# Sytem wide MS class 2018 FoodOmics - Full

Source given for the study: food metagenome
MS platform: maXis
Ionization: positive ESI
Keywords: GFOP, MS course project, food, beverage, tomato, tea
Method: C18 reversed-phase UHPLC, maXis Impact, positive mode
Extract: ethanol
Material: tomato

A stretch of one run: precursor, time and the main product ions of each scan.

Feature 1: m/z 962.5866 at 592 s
over 10%: 681.3495 683.3610 962.5883

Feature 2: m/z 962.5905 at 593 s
over 10%: 962.5903
up to 10%: 681.3458 682.3475 683.3586 684.3668 736.5405 737.5358 799.5376

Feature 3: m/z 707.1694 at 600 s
over 10%: 707.1658
up to 10%: 357.0664

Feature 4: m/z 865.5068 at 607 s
over 10%: 519.2939 797.5182 798.5226 799.5265
up to 10%: 559.2855 800.5305

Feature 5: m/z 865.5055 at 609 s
over 10%: 519.2945 797.5203 798.5212 799.5224
up to 10%: 520.3061 800.5287

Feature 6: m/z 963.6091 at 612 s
over 10%: 963.6046
up to 10%: 683.3562

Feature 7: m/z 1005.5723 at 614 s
over 10%: 937.5866 938.5945 939.5977
up to 10%: 940.6064

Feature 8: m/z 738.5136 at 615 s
over 10%: 304.2638 306.2809 335.2614 597.4861 597.5777 598.4973 599.5001
up to 10%: 147.1150

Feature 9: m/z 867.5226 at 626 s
over 10%: 799.5341 800.5380 801.5408
up to 10%: 519.2971 521.3089 821.5133

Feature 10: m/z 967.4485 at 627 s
over 10%: 799.5317 800.5367 801.5399
up to 10%: 519.2993

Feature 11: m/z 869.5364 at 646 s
over 10%: 521.3095 801.5500 802.5511 803.5601
up to 10%: 522.3121

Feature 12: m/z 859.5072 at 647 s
over 10%: 801.5495 802.5548 803.5541
up to 10%: 521.3057 522.3173

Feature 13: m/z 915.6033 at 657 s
over 10%: 915.6018
up to 10%: 216.9233 218.9254 659.3622 861.4875

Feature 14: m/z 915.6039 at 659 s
over 10%: 915.6060
up to 10%: 90.9748 216.9197 218.9174 659.3572

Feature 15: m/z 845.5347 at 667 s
over 10%: 777.5515 778.5540 779.5515
up to 10%: 216.9187 218.9229 317.8763 521.3013 799.5430

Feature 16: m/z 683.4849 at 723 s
over 10%: 615.4973 616.5011
up to 10%: 90.9779 617.5048

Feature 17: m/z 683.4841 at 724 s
over 10%: 615.4993 616.5013 617.5075
up to 10%: 90.9777 220.9541 226.9495 295.8974 317.8800 368.9541 615.5794

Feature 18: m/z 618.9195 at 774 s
over 10%: 263.9554 331.9535 351.9553 368.9499 393.9710 413.9743 415.9708 455.9859 475.9985 477.9846 540.0065 541.0165 558.0174 615.5782 616.5870

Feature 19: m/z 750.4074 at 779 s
over 10%: 709.3821 710.3848 711.3823 712.3855
up to 10%: 148.9976 226.9518 295.8988 386.9666 541.9349 625.5145

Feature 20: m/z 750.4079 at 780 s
over 10%: 709.3832 710.3844 711.3806 712.3842
up to 10%: 149.0001 216.9228 226.9518 693.3554 713.3835

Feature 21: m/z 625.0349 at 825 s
over 10%: 540.0051 622.0288 623.0312
up to 10%: 477.9897 558.0159

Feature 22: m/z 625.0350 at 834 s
over 10%: 540.0059 622.0287 623.0321
up to 10%: 477.9887

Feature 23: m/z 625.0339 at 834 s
over 10%: 540.0068 622.0292 623.0317
up to 10%: 477.9897 558.0161
